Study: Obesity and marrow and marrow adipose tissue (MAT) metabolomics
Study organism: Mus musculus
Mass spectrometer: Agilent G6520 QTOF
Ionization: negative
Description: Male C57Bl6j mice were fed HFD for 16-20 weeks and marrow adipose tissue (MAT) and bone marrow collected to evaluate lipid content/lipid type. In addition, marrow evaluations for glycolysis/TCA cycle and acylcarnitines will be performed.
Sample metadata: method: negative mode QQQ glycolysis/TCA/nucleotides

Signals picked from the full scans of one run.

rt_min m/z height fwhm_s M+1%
25.96 284.270 1.3e3 44 -
25.96 329.028 8.1e2 29 -
25.96 197.040 8.0e2 8 -
25.96 473.273 8.0e2 24 -
26.01 285.049 8.2e2 18 -
26.01 191.023 7.9e2 24 -
26.03 209.065 9.5e2 6 -
26.03 275.109 8.9e2 28 -
26.03 388.136 7.7e2 32 -
26.06 173.076 1.1e3 23 -
26.06 116.964 9.3e2 28 -
26.09 291.098 8.5e2 15 -
26.09 235.922 8.2e2 9 -
26.09 329.094 8.1e2 51 -
26.12 578.820 1.0e3 200 -
26.14 331.919 1.1e3 13 -
26.14 248.048 1.0e3 56 -
26.16 284.268 1.2e3 6 -
26.19 194.939 9.8e2 26 -
26.21 285.051 7.6e2 10 -
26.22 500.842 8.4e2 40 -
26.24 441.874 7.9e2 94 -
26.32 233.061 1.0e3 12 -
26.36 198.956 1.6e3 104 -
26.36 456.833 1.3e3 121 -
26.37 230.919 1.2e3 47 -
26.37 261.057 1.1e3 11 -
26.39 253.023 1.2e3 18 -
26.39 505.276 7.6e2 14 -
26.47 291.098 8.0e2 9 -
26.49 233.061 1.1e3 11 -
26.52 235.925 8.4e2 53 -
26.54 173.077 1.1e3 17 -
26.54 309.104 8.7e2 35 -
26.54 534.814 7.8e2 13 -
26.57 380.908 1.1e3 60 -
26.59 486.252 1.0e3 16 -
26.62 502.260 1.0e3 6 -
26.62 499.276 9.6e2 13 -
26.64 475.842 8.2e2 14 -
26.64 579.339 7.7e2 9 -
26.67 475.294 1.0e3 13 -
26.67 371.871 8.3e2 65 -
26.69 514.293 8.5e2 13 -
26.69 519.276 7.8e2 14 -
26.69 289.102 7.7e2 14 -
26.71 256.239 1.7e3 42 -
26.71 388.132 9.2e2 6 -
26.71 230.917 8.7e2 13 -
26.71 356.997 8.0e2 22 -
26.72 477.270 1.4e3 25 -
26.74 475.302 1.3e3 8 -
26.75 173.077 1.1e3 86 -
26.75 518.287 9.0e2 7 -
26.75 291.104 9.0e2 13 -
26.75 194.942 8.9e2 8 -
26.75 404.234 8.4e2 20 -
26.77 446.241 1.5e3 10 -
26.79 504.301 1.7e3 8 -
26.79 338.900 1.7e3 105 -
26.79 268.903 1.6e3 36 -
26.79 591.332 9.6e2 11 -
26.79 528.295 9.0e2 34 -
26.79 289.096 8.6e2 10 -
26.79 275.106 7.7e2 7 -
26.79 347.213 7.6e2 24 -
26.80 253.021 1.5e3 29 -
26.80 360.148 8.0e2 25 -
26.82 408.284 1.6e3 64 -
26.82 329.928 1.0e3 10 -
26.82 683.339 8.2e2 8 70
26.82 675.357 7.6e2 11 50
26.84 174.061 1.3e3 86 -
26.84 329.096 1.1e3 25 -
26.84 516.296 1.1e3 7 -
26.85 545.303 1.2e3 14 -
26.85 401.198 8.6e2 11 -
26.85 171.136 8.4e2 20 -
26.85 636.361 8.4e2 16 -
26.85 664.347 7.9e2 16 -
26.87 475.293 1.6e3 24 -
26.87 459.310 1.5e3 23 -
26.87 699.363 1.3e3 29 57
26.87 297.827 1.3e3 16 -
26.87 448.271 9.2e2 14 -
26.87 698.354 8.9e2 44 -
26.87 157.124 8.7e2 23 -
26.87 304.171 8.6e2 49 -
26.87 420.245 8.2e2 10 -
26.89 261.059 1.4e3 49 -
26.89 545.295 1.3e3 67 -
26.89 375.189 7.8e2 18 -
26.90 329.091 1.2e3 7 -
26.90 285.050 1.1e3 34 -
26.90 450.304 9.7e2 9 -
26.92 477.275 1.5e3 22 -
26.92 192.071 1.2e3 42 -
26.92 332.140 9.4e2 19 -
26.94 591.335 1.1e3 79 -
26.94 288.067 8.7e2 15 -
26.95 230.985 1.5e3 8 -
26.95 476.329 1.3e3 30 -
26.95 488.965 1.1e3 8 -
26.95 638.343 9.0e2 16 -
26.95 789.355 8.3e2 14 -
26.97 544.307 1.1e3 23 -
26.97 390.129 9.7e2 40 -
26.97 643.363 9.6e2 33 -
26.99 491.271 1.7e3 72 -
26.99 160.843 1.5e3 124 -
26.99 275.221 1.4e3 61 -
26.99 663.348 1.4e3 7 -
26.99 546.315 1.3e3 66 -
26.99 419.275 1.2e3 41 -
26.99 681.354 1.1e3 89 -
26.99 389.122 1.1e3 17 -
26.99 506.296 1.0e3 14 -
26.99 194.939 9.4e2 36 -
26.99 193.058 9.2e2 61 -
27.00 419.216 1.5e3 65 -
27.00 460.238 1.4e3 61 -
27.00 459.303 1.4e3 20 -
27.00 500.272 1.2e3 74 -
27.00 195.811 1.0e3 9 -
27.02 248.046 1.4e3 22 -
27.02 661.375 1.3e3 79 -
27.02 672.338 8.6e2 80 -
27.02 291.099 8.1e2 30 -
27.04 663.351 1.6e3 97 -
27.04 673.349 1.6e3 47 -
27.04 543.298 1.2e3 25 -
27.05 697.353 1.5e3 123 -
27.05 514.293 1.3e3 65 -
27.05 375.185 8.4e2 27 -
27.05 423.278 8.0e2 31 -
27.07 531.302 1.6e3 141 -
27.07 464.273 1.4e3 43 -
27.07 431.280 7.7e2 16 -
27.09 532.316 1.5e3 103 43
27.09 418.236 1.4e3 88 -
27.09 476.316 1.2e3 17 -
27.09 506.302 1.0e3 11 -
27.09 755.381 9.9e2 51 51
27.09 511.284 9.5e2 58 -
27.09 664.337 8.8e2 33 -
27.09 488.968 8.7e2 30 -
27.09 318.151 7.7e2 23 -
27.09 565.297 7.6e2 15 -
27.10 588.959 1.6e3 15 -
27.10 516.289 1.4e3 53 -
27.10 471.259 1.3e3 39 -
27.10 558.326 8.2e2 27 -
27.10 431.186 7.8e2 6 -
27.12 502.272 1.6e3 10 -
27.12 699.363 1.4e3 108 -
27.12 199.172 1.2e3 22 -
27.12 579.333 1.2e3 90 -
27.12 665.332 1.0e3 12 60
27.12 675.355 8.0e2 11 -
27.12 415.182 7.9e2 36 -
27.14 581.366 1.3e3 29 -
27.14 617.349 1.3e3 30 -
27.14 329.926 1.0e3 53 -
27.14 619.343 7.7e2 58 -
27.15 435.285 1.5e3 63 -
27.15 605.348 1.0e3 51 -
27.15 420.245 8.7e2 13 -
27.15 195.036 7.6e2 24 -
27.17 331.103 1.4e3 44 -
27.17 480.973 1.3e3 22 -
27.17 475.286 1.3e3 9 -
27.17 543.299 1.1e3 23 -
27.17 171.139 7.9e2 34 -
27.17 309.101 7.9e2 20 -
27.17 548.313 7.8e2 9 -
27.19 358.159 8.1e2 30 -
27.20 212.931 1.7e3 141 -
27.20 346.880 1.6e3 106 -
27.20 301.221 1.5e3 15 -
27.20 727.363 1.5e3 108 -
27.20 341.035 1.2e3 33 -
27.22 347.090 1.8e3 41 -
27.22 389.125 1.3e3 18 -
27.22 309.176 9.0e2 7 -
27.22 465.260 8.0e2 15 -
27.24 499.282 1.7e3 118 -
27.24 253.018 1.7e3 37 -
27.24 458.227 1.2e3 42 -
27.24 417.272 8.2e2 16 -
27.24 325.184 8.1e2 7 -
27.24 599.331 7.6e2 6 -
27.25 474.257 1.5e3 11 -
27.25 209.067 1.3e3 46 -
27.25 275.105 1.2e3 25 -
27.25 360.145 8.8e2 34 -
27.25 348.877 8.5e2 8 -
27.25 356.996 7.9e2 26 -
27.25 404.231 7.8e2 15 -
27.27 485.271 1.4e3 53 -
27.27 230.919 1.0e3 109 -
27.27 270.900 9.8e2 18 -
27.27 636.360 9.6e2 64 -
27.27 340.038 8.7e2 14 -
27.27 128.036 7.9e2 38 -
27.29 219.847 1.3e3 105 -
27.29 130.993 9.8e2 21 -
27.29 488.962 8.2e2 14 -
27.29 417.186 8.1e2 40 -
27.30 303.234 1.7e3 23 -
27.30 729.362 1.2e3 118 -
27.30 299.823 1.2e3 114 -
27.30 260.923 1.1e3 21 -
27.30 419.280 1.1e3 16 -
27.30 259.818 1.0e3 41 -
27.30 528.292 7.8e2 18 -
27.32 581.363 1.5e3 25 -
27.32 389.120 1.4e3 9 -
27.32 391.248 9.6e2 19 -
27.32 607.366 9.0e2 46 -
27.32 423.262 8.5e2 18 -
27.32 655.356 7.7e2 13 -
27.34 180.991 1.1e3 57 -
27.34 450.307 1.0e3 19 -
27.34 448.267 8.8e2 26 -
27.34 221.844 8.7e2 65 -
27.35 297.825 1.5e3 116 -
27.35 432.264 1.3e3 76 -
27.35 450.314 1.2e3 19 -
27.35 591.327 1.0e3 7 -
27.35 348.883 8.2e2 28 -
27.37 459.308 1.4e3 11 47
27.37 415.181 9.6e2 138 -
27.39 446.243 1.7e3 81 -
27.39 617.351 1.2e3 38 -
27.39 544.300 1.1e3 11 -
27.40 208.073 1.5e3 272 -
27.40 675.358 9.8e2 31 -
27.40 364.239 8.0e2 68 -
27.42 269.251 1.4e3 19 -
27.42 474.262 1.4e3 55 -
27.42 331.921 1.2e3 44 -
27.42 477.280 1.1e3 22 -
27.42 156.949 9.8e2 7 -
27.42 665.338 8.2e2 23 -
27.42 465.273 7.9e2 11 -
27.43 281.250 1.7e3 36 23
27.45 673.356 1.4e3 6 -
27.45 432.269 1.2e3 11 -
27.45 506.302 9.6e2 11 -
27.45 193.058 9.3e2 51 -
27.45 318.146 7.8e2 13 -
27.48 339.201 1.6e3 11 -
27.48 209.067 1.5e3 59 -
27.48 285.101 1.1e3 87 -
27.48 288.066 9.7e2 10 -
27.48 421.012 8.9e2 16 -
27.48 638.338 8.7e2 29 -
27.50 637.347 1.3e3 74 -
27.50 471.256 1.0e3 16 -
27.50 346.095 8.7e2 25 -
27.50 367.065 8.6e2 10 -
27.50 397.867 7.7e2 67 -
27.52 416.272 1.7e3 79 -
27.52 321.207 9.9e2 7 -
27.52 765.351 8.7e2 99 -
27.53 331.100 1.7e3 23 -
27.53 458.228 1.0e3 45 -
27.53 289.102 9.2e2 5 -
27.53 605.344 8.8e2 18 -
27.53 318.151 8.5e2 14 -
27.53 330.089 8.2e2 28 -
27.55 491.278 1.3e3 7 -
27.55 519.290 9.7e2 24 -
27.55 755.379 8.5e2 21 60
27.57 389.124 1.3e3 18 -
27.57 673.347 1.3e3 5 -
27.57 464.276 1.1e3 28 -
27.57 459.310 1.1e3 7 -
27.57 356.998 9.8e2 13 -
27.57 380.908 8.9e2 80 -
27.58 502.264 1.7e3 110 -
27.58 460.233 9.2e2 8 -
27.58 195.036 8.5e2 23 -
27.60 402.998 1.4e3 69 -
27.60 445.252 1.3e3 10 -
27.60 753.382 1.1e3 67 -
27.60 440.875 9.9e2 17 -
27.60 235.924 9.4e2 26 -
27.62 331.924 1.4e3 34 -
27.62 317.097 1.3e3 57 -
27.62 543.291 1.0e3 18 -
27.62 294.894 9.5e2 14 -
27.62 476.318 9.5e2 9 -
27.62 558.325 8.7e2 5 -
27.63 486.254 1.7e3 19 -
27.63 477.270 1.3e3 16 -
27.63 448.272 1.1e3 30 -
27.63 475.286 1.1e3 16 -
27.63 196.996 9.9e2 77 -
27.63 291.100 9.9e2 32 -
27.63 174.063 8.7e2 4 -
27.63 391.125 7.8e2 16 -
27.65 517.278 1.7e3 9 -
27.65 506.291 9.2e2 15 -
27.65 401.200 8.5e2 57 -
27.65 711.351 7.9e2 17 -
27.67 177.043 1.4e3 96 -
27.67 341.034 1.3e3 33 -
27.67 352.860 1.0e3 26 -
27.68 365.892 1.6e3 247 -
27.68 516.291 1.1e3 5 -
27.68 404.996 7.8e2 35 -
27.70 475.296 1.3e3 7 -
27.70 261.126 8.0e2 47 -
27.72 544.302 1.1e3 27 -
27.72 459.303 1.0e3 13 -
27.73 134.894 9.5e2 48 -
27.77 174.060 1.2e3 54 -
27.77 664.337 8.1e2 7 -
27.77 763.348 7.6e2 51 -
27.78 276.054 1.4e3 49 -
27.78 673.355 1.4e3 18 -
27.78 288.068 1.1e3 10 -
27.78 211.062 7.6e2 29 -
27.80 389.129 1.3e3 9 -
27.82 253.020 1.6e3 20 -
27.82 285.101 1.1e3 20 -
27.82 263.057 9.8e2 51 -
27.82 285.049 9.8e2 51 -
27.82 581.356 9.3e2 22 -
27.82 488.968 9.0e2 15 -
27.83 341.037 1.2e3 29 -
27.83 291.100 1.2e3 16 -
27.83 477.268 9.4e2 7 -
27.83 294.891 8.9e2 21 -
27.85 502.271 1.3e3 12 -
27.85 527.281 1.2e3 128 -
27.85 753.385 9.4e2 46 -
27.85 195.038 8.8e2 13 -
27.85 587.346 8.4e2 10 -
27.85 334.146 8.3e2 6 -
27.85 643.362 7.7e2 21 -
27.87 317.099 1.1e3 30 -
27.87 241.222 9.5e2 13 -
27.87 360.145 8.9e2 19 -
27.88 288.071 1.2e3 78 -
27.88 516.287 1.2e3 8 -
27.88 435.286 1.1e3 44 -
27.88 440.876 1.1e3 44 -
27.90 491.274 1.2e3 39 -
27.90 637.351 1.2e3 27 -
27.90 275.108 1.1e3 48 -
27.90 346.095 1.1e3 10 -
27.90 193.056 1.0e3 36 -
27.90 528.286 7.9e2 33 -
27.92 276.053 1.4e3 30 -
27.92 474.251 1.2e3 9 -
27.92 419.013 7.9e2 14 -
27.93 270.900 1.0e3 15 -
27.95 459.308 1.3e3 10 -
27.95 581.365 9.9e2 16 -
27.95 544.301 9.5e2 36 -
27.95 194.939 8.5e2 15 -
27.95 332.137 8.4e2 14 -
27.95 664.344 8.2e2 14 -
27.97 699.368 1.1e3 25 -
27.97 445.255 1.1e3 10 -
27.97 460.237 1.0e3 39 -
27.97 329.929 8.3e2 15 -
27.97 318.151 8.0e2 10 -
27.98 348.883 8.8e2 34 -
27.98 420.229 8.1e2 14 -
28.00 447.275 1.6e3 31 -
28.00 180.990 1.2e3 12 -
28.00 624.332 8.1e2 37 -
28.00 352.860 7.8e2 35 -
28.02 367.889 8.2e2 96 -
28.02 269.249 7.8e2 41 -
28.03 477.268 9.8e2 4 -
28.05 418.235 1.1e3 59 -
28.05 464.272 8.8e2 17 -
28.06 290.076 7.7e2 10 -
28.08 430.977 1.5e3 177 -
28.08 431.179 1.1e3 30 -
28.08 171.104 7.9e2 24 -
28.10 248.048 1.5e3 10 -
28.10 390.132 1.1e3 97 -
28.10 331.921 9.7e2 15 -
28.10 340.039 8.9e2 55 -
28.11 316.066 1.8e3 188 -
28.15 253.016 1.4e3 8 -
28.15 265.153 8.8e2 11 -
28.15 128.034 7.8e2 13 -
28.15 318.067 7.6e2 9 -
28.16 485.269 1.2e3 57 -
28.18 329.932 8.5e2 10 -
28.20 471.266 8.1e2 5 -
28.20 173.077 7.8e2 14 -
28.21 500.265 1.1e3 21 -
28.21 543.295 1.0e3 27 -
